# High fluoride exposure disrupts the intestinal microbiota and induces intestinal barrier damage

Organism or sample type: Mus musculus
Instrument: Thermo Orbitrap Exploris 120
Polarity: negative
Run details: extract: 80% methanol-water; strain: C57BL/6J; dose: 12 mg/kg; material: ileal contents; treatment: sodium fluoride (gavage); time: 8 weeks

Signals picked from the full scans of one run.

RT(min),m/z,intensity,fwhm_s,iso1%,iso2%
7.56,511.791,6.8e5,8,29,13
7.56,188.933,6.3e5,16,-,-
7.56,453.785,5.4e5,17,-,-
7.56,308.864,4.6e5,10,-,-
7.56,348.858,4.4e5,8,-,-
7.57,326.829,6.4e5,11,-,-
7.58,102.949,8.1e5,16,-,-
7.59,227.894,2.0e6,28,-,-
7.60,132.868,6.4e5,8,-,-
7.60,134.865,4.6e5,8,-,-
7.60,178.977,4.5e5,18,-,-
7.61,206.972,5.9e5,15,-,-
7.61,180.899,9.3e5,18,-,-
7.62,75.009,1.1e6,14,-,-
7.64,187.861,4.1e5,9,-,-
7.66,146.938,2.9e6,8,-,-
7.72,75.009,1.1e6,2,-,-
7.73,75.009,1.1e6,2,-,-
7.75,498.783,1.0e6,20,-,-
7.76,307.855,2.7e6,30,-,-
7.76,125.873,1.2e6,27,-,-
7.77,135.902,8.5e5,27,-,-
7.80,145.930,2.7e6,21,-,-
7.80,236.929,1.1e6,21,-,-
7.81,242.887,7.8e5,29,-,-
7.83,233.930,1.4e6,22,-,-
7.83,197.902,2.1e6,27,-,-
7.84,213.873,5.8e5,28,-,-
7.84,75.009,1.1e6,6,-,-
7.85,89.024,2.2e6,23,-,-
7.85,205.935,5.7e5,19,-,-
7.85,163.941,4.7e5,20,-,-
7.86,187.873,1.0e6,25,-,-
7.87,96.960,9.7e5,9,-,-
7.91,89.024,2.4e6,3,-,-
7.92,209.833,2.3e6,25,2,-
7.92,198.936,9.3e5,19,-,-
7.92,453.285,7.3e5,18,30,-
7.93,89.024,2.4e6,3,-,-
7.94,96.960,1.0e6,7,-,-
7.96,75.009,1.3e6,7,-,-
